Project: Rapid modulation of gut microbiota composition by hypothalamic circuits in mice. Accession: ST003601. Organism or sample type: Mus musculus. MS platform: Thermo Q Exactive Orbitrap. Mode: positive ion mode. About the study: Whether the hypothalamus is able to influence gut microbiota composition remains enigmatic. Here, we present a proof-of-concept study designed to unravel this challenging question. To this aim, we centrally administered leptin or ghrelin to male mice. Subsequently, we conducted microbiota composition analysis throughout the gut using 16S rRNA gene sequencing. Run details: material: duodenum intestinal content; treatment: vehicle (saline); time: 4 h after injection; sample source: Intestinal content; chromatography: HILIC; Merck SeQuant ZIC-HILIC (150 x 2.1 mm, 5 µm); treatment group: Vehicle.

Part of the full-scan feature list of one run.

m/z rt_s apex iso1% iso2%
104.071 1479 1.6e6 - -
115.070 1479 1.3e6 - -
120.081 1479 1.2e6 8 -
74.060 1479 1.1e6 - -
156.072 1479 7.8e5 - -
79.990 1479 5.9e5 - -
86.096 1479 5.7e5 - -
176.113 1479 5.6e5 - -
125.076 1479 3.7e5 - -
94.062 1479 3.0e5 - -
70.065 1479 2.7e5 - -
133.032 1479 2.5e5 - -
162.076 1479 2.0e5 - -
114.062 1479 1.6e5 - -
152.054 1479 1.5e5 - -
83.080 1479 1.3e5 - -
79.043 1479 1.2e5 - -
117.066 1479 1.1e5 - -
110.027 1479 1.1e5 - -
91.052 1479 1.1e5 - -
77.043 1479 9.4e4 - -
129.105 1479 8.3e4 - -
138.116 1479 8.0e4 - -
136.043 1479 4.4e4 - -
152.022 1479 3.8e4 - -
348.070 1479 3.8e4 - -
179.118 1479 3.3e4 - -
83.049 1479 3.2e4 - -
125.939 1479 3.1e4 - -
174.112 1479 3.0e4 - -
110.060 1482 7.8e4 - -
181.097 1482 3.4e4 - -
186.076 1482 2.9e4 - -
208.133 1482 2.8e4 - -
638.572 1489 9.4e4 - -
250.972 1489 3.7e4 - -
132.003 1489 3.2e4 - -
190.979 1489 2.9e4 - -
198.004 1495 3.0e4 - -
83.040 1499 1.5e5 - -
144.982 1502 1.4e6 - -
425.337 1502 6.1e4 - -
83.068 1505 3.5e4 - -
214.253 1505 3.4e4 - -
104.071 1508 8.0e5 - -
110.060 1508 8.3e4 - -
152.070 1508 7.9e4 - -
166.072 1508 4.4e4 - -
330.279 1508 3.2e4 - -
115.070 1511 1.1e6 - -
141.113 1511 4.1e5 - -
244.998 1511 2.9e4 - -
83.040 1515 1.5e5 - -
110.060 1518 6.9e4 - -
239.149 1518 3.6e4 - -
173.043 1521 2.8e4 - -
380.326 1524 3.4e4 - -
158.092 1524 3.2e4 - -
140.107 1527 3.0e4 - -
132.097 1527 2.8e4 - -
82.048 1531 6.7e5 - -
84.066 1534 5.4e4 - -
81.048 1534 4.3e4 - -
77.043 1537 2.8e4 - -
115.070 1547 1.0e6 - -
130.159 1547 7.5e5 - -
88.076 1547 6.2e5 - -
79.990 1547 5.3e5 - -
84.057 1547 4.3e5 - -
83.081 1547 1.4e5 - -
137.051 1547 3.1e4 - -
131.120 1547 2.8e4 - -
141.113 1550 4.2e5 - -
61.040 1550 3.1e5 - -
240.943 1550 5.2e4 - -
114.034 1550 5.2e4 - -
66.034 1553 2.2e5 - -
81.026 1556 4.6e4 - -
83.069 1559 5.4e4 - -
266.877 1572 4.7e4 - -
118.066 1572 3.2e4 - -
217.155 1572 2.9e4 - -
130.159 1576 7.0e5 - -
148.993 1576 6.9e5 - -
79.990 1576 5.3e5 - -
165.925 1576 1.7e5 - -
269.107 1576 7.6e4 - -
150.077 1576 6.8e4 - -
293.895 1576 5.5e4 - -
90.094 1576 4.4e4 - -
257.934 1576 3.9e4 - -
267.962 1576 3.8e4 - -
211.952 1576 3.6e4 - -
144.982 1579 1.7e6 - -
107.967 1579 1.6e6 - -
108.068 1579 4.8e5 - -
192.944 1579 4.0e5 - -
83.058 1579 3.7e5 - -
241.002 1579 1.4e5 - -
277.922 1579 1.0e5 - -
181.899 1579 6.7e4 - -
114.072 1579 6.3e4 - -
199.917 1579 4.2e4 - -
223.884 1579 3.4e4 - -
506.492 1579 3.2e4 - -
156.113 1579 2.9e4 - -
201.991 1582 7.9e4 - -
169.133 1582 3.3e4 - -
145.108 1582 2.9e4 - -
130.159 1588 6.9e5 - -
84.057 1588 5.6e5 - -
79.990 1588 5.1e5 - -
94.053 1588 5.0e5 - -
108.068 1588 4.9e5 - -
102.091 1588 4.1e5 - -
218.981 1588 3.5e4 - -
134.966 1588 3.5e4 - -
157.133 1588 3.0e4 - -
291.032 1588 2.8e4 - -
82.053 1592 8.0e4 - -
97.063 1592 5.0e4 - -
90.088 1592 4.6e4 - -
392.315 1592 3.6e4 - -
250.972 1592 3.3e4 - -
114.035 1592 3.1e4 - -
132.097 1592 2.8e4 - -
476.306 1598 3.3e4 - -
61.040 1601 3.1e5 - -
208.918 1601 1.7e5 - -
110.060 1601 5.7e4 - -
438.321 1601 3.3e4 - -
132.107 1604 3.3e4 - -
74.060 1608 4.2e5 - -
130.159 1614 6.3e5 - -
247.847 1614 4.2e4 - -
154.072 1614 3.5e4 - -
132.107 1614 3.3e4 - -
136.043 1614 3.2e4 - -
192.077 1614 3.2e4 - -
114.062 1617 1.3e5 - -
81.025 1624 6.3e4 - -
183.088 1624 2.8e4 - -
250.903 1627 7.4e4 - -
217.155 1627 2.9e4 - -
91.088 1627 2.8e4 - -
74.060 1630 3.9e5 - -
60.081 1630 3.6e5 - -
199.975 1630 2.5e5 - -
66.034 1630 2.4e5 - -
213.983 1630 2.2e5 - -
230.915 1630 1.6e5 - -
224.012 1630 1.3e5 - -
180.990 1630 8.2e4 - -
138.995 1630 7.9e4 - -
141.958 1630 7.1e4 - -
174.953 1630 6.7e4 - -
215.979 1630 6.7e4 - -
167.922 1630 5.8e4 - -
216.196 1630 3.8e4 - -
441.340 1630 3.4e4 - -
212.139 1630 2.9e4 - -
232.988 1630 2.9e4 - -
116.071 1633 1.5e6 - -
84.057 1633 5.7e5 - -
108.068 1633 5.5e5 - -
96.064 1633 4.6e5 - -
172.956 1633 2.1e5 - -
223.988 1633 1.3e5 - -
232.912 1633 9.6e4 - -
249.844 1633 4.2e4 - -
191.962 1633 3.9e4 - -
125.939 1633 3.9e4 - -
256.263 1633 3.6e4 - -
224.139 1633 3.5e4 - -
61.040 1637 3.2e5 - -
184.933 1637 1.5e5 - -
84.044 1637 7.0e4 - -
141.048 1637 4.2e4 - -
154.086 1637 3.0e4 - -
112.076 1637 2.9e4 - -
164.967 1640 3.9e4 - -
134.045 1640 3.0e4 - -
107.967 1643 1.5e6 - -
116.071 1653 1.5e6 - -
90.094 1653 4.2e4 - -
213.123 1653 3.8e4 - -
74.096 1656 9.0e5 - -
94.053 1656 5.1e5 - -
82.053 1656 8.1e4 - -
84.044 1656 6.9e4 - -
95.063 1656 5.3e4 - -
189.888 1656 4.3e4 - -
130.159 1659 7.0e5 - -
84.057 1659 6.3e5 - -
101.079 1659 1.8e5 - -
230.211 1659 3.2e4 - -
186.124 1662 3.2e4 - -
195.113 1662 2.8e4 - -
181.097 1665 2.8e4 - -
84.057 1669 5.9e5 - -
